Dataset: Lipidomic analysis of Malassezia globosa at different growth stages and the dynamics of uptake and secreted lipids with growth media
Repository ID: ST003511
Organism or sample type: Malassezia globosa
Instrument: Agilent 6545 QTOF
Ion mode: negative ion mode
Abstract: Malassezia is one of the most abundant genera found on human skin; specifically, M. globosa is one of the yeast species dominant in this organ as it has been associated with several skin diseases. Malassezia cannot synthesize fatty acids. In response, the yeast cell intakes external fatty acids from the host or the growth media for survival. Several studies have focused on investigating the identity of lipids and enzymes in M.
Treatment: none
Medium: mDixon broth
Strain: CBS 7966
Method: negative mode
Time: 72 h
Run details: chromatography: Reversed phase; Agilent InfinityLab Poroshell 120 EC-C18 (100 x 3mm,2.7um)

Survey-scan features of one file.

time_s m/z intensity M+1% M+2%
1092 475.308 9.4e2 - -
1092 147.064 8.3e2 - -
1092 201.022 1.7e3 - -
1092 461.331 1.0e3 - -
1092 173.008 9.3e2 - -
1092 149.007 9.0e2 - -
1093 220.028 1.1e3 - -
1093 123.902 8.8e2 - -
1094 161.005 8.6e2 - -
1095 129.002 1.1e3 - -
1095 500.325 8.8e2 - -
1095 533.316 8.6e2 - -
1096 490.318 1.0e3 - -
1096 246.065 1.0e3 - -
1096 453.291 8.9e2 - -
1096 159.021 8.5e2 - -
1097 247.061 1.2e3 - -
1097 235.023 1.4e3 - -
1097 218.013 1.0e3 - -
1097 116.921 1.0e3 - -
1098 132.013 1.9e3 - -
1098 501.307 1.2e3 - -
1098 163.003 1.2e3 - -
1098 428.305 9.9e2 - -
1098 176.020 9.8e2 - -
1098 145.898 8.3e2 - -
1099 177.016 1.1e3 - -
1099 201.056 8.9e2 - -
1099 461.330 1.2e3 - -
1100 502.323 1.2e3 - -
1100 129.000 1.0e3 - -
1101 513.329 1.8e3 - -
1101 504.322 9.0e2 - -
1102 429.286 1.0e3 - -
1102 458.318 9.7e2 - -
1102 557.370 1.1e3 - -
1102 206.014 1.0e3 - -
1103 149.005 1.3e3 - -
1103 220.028 8.6e2 - -
1103 217.035 9.2e2 - -
1103 221.025 9.1e2 - -
1103 529.465 8.9e2 - -
1104 501.312 1.0e3 - -
1104 246.027 8.5e2 - -
1104 505.316 9.9e2 - -
1104 247.026 8.4e2 - -
1106 457.318 8.5e2 - -
1106 217.012 9.0e2 - -
1106 503.322 1.1e3 - -
1107 112.937 9.6e2 - -
1107 1467.337 8.9e2 58 -
1107 1464.339 1.7e3 - -
1107 142.925 1.1e3 - -
1107 168.836 8.9e2 - -
1108 240.061 1.4e3 - -
1108 207.010 1.3e3 - -
1108 1463.340 1.0e3 - -
1108 313.079 1.6e3 - -
1108 249.022 1.0e3 - -
1108 1465.338 1.3e3 65 -
1108 173.008 1.1e3 - -
1108 1211.288 8.3e2 - -
1109 462.313 1.4e3 - -
1109 607.460 8.5e2 - -
1110 134.865 1.3e3 - -
1110 105.017 1.4e3 - -
1110 486.353 9.6e2 - -
1110 502.327 8.3e2 - -
1111 118.996 1.6e3 - -
1111 128.002 1.2e3 - -
1111 160.008 1.1e3 - -
1111 505.318 1.0e3 - -
1111 247.025 8.6e2 - -
1112 201.022 1.3e3 - -
1112 118.000 1.1e3 - -
1112 201.055 9.4e2 - -
1112 233.030 8.6e2 - -
1113 129.003 9.2e2 - -
1113 429.286 1.3e3 - -
1113 128.999 1.1e3 - -
1114 182.988 1.3e3 - -
1114 162.893 8.3e2 - -
1114 284.268 8.5e2 - -
1115 145.049 1.3e3 - -
1115 533.315 9.3e2 - -
1115 192.015 9.1e2 - -
1115 501.307 1.1e3 - -
1116 982.989 1.6e3 - -
1116 490.319 9.9e2 - -
1116 155.017 9.0e2 - -
1116 159.021 9.3e2 - -
1117 559.330 1.4e3 - -
1117 148.008 1.0e3 - -
1118 246.026 1.1e3 - -
1118 255.234 9.9e2 - -
1118 112.007 1.2e3 - -
1118 109.041 9.5e2 - -
1119 335.013 1.6e3 - -
1119 139.007 1.5e3 - -
1119 429.304 1.7e3 28 -
1119 257.938 1.1e3 - -
1119 162.007 9.9e2 - -
1120 161.004 8.4e2 - -
1120 189.023 9.0e2 - -
1120 235.023 1.4e3 - -
1121 262.038 1.0e3 - -
1121 104.001 1.1e3 - -
1121 161.011 8.3e2 - -
1122 284.269 1.0e3 - -
1122 221.024 8.5e2 - -
1122 220.027 9.0e2 - -
1123 458.317 8.9e2 - -
1123 247.023 9.2e2 - -
1123 173.007 9.1e2 - -
1123 177.002 9.0e2 - -
1124 116.928 1.5e3 - -
1126 297.153 1.1e3 - -
1126 232.013 1.4e3 - -
1127 1376.321 1.7e3 - -
1127 543.317 1.2e3 - -
1128 1377.322 1.4e3 82 60
1128 1375.322 1.4e3 - -
1128 457.299 1.0e3 - -
1128 115.001 8.7e2 - -
1129 128.002 1.6e3 - -
1129 132.013 1.5e3 - -
1129 204.997 1.1e3 - -
1130 309.175 9.1e2 - -
1130 502.322 8.5e2 - -
1130 1345.274 1.4e3 - -
1132 713.623 9.5e2 - -
1132 1232.281 9.0e2 89 -
1132 247.024 8.6e2 - -
1133 1346.273 1.6e3 105 63
1133 460.318 1.5e3 - -
1133 249.020 1.0e3 - -
1133 206.014 1.3e3 - -
1133 1234.272 9.1e2 - -
1133 116.025 9.3e2 - -
1134 573.309 8.8e2 - -
1134 413.309 8.2e2 - -
1135 202.999 1.0e3 - -
1135 297.048 1.3e3 - -
1135 177.002 9.8e2 - -
1136 109.041 8.4e2 - -
1136 1028.871 1.0e3 - -
1136 217.013 1.0e3 - -
1137 501.323 8.2e2 - -
1138 713.620 8.3e2 48 -
1140 146.012 1.5e3 - -
1140 490.319 9.2e2 - -
1140 559.326 1.3e3 - -
1140 501.308 1.1e3 - -
1140 1310.125 9.1e2 59 -
1140 857.726 8.5e2 - -
1141 461.331 1.0e3 - -
1141 172.008 8.7e2 - -
1141 207.010 1.2e3 - -
1142 201.055 8.5e2 - -
1142 162.007 1.0e3 - -
1142 503.321 8.9e2 - -
1143 1217.136 8.3e2 113 -
1143 805.985 1.0e3 - -
1144 1219.136 8.8e2 - -
1145 104.001 1.4e3 - -
1145 205.052 8.4e2 - -
1145 201.022 1.2e3 - -
1145 175.021 9.9e2 - -
1146 593.131 1.1e3 - -
1146 265.148 1.6e3 - -
1146 518.320 9.4e2 - -
1147 247.023 1.1e3 - -
1147 220.027 8.9e2 - -
1147 136.863 9.6e2 - -
1147 189.022 9.3e2 - -
1147 109.041 9.1e2 - -
1147 490.314 8.6e2 - -
1148 113.003 1.7e3 - -
1148 232.013 1.3e3 - -
1148 193.011 1.2e3 - -
1149 118.000 1.1e3 - -
1149 413.310 8.9e2 - -
1149 294.183 8.3e2 - -
1149 559.329 1.2e3 - -
1149 262.038 1.0e3 - -
1151 235.023 1.4e3 - -
1151 1310.125 1.3e3 87 56
1151 429.304 1.5e3 - -
1151 501.326 1.1e3 - -
1152 193.012 1.0e3 - -
1152 144.052 9.2e2 - -
1152 428.308 9.4e2 - -
1152 1541.351 8.4e2 - -
1153 557.369 1.1e3 - -
1153 415.321 1.7e3 - -
1153 186.956 1.3e3 - -
1153 314.080 1.2e3 - -
1153 558.331 1.2e3 - -
1153 1537.357 9.3e2 127 -
1154 249.021 1.1e3 - -
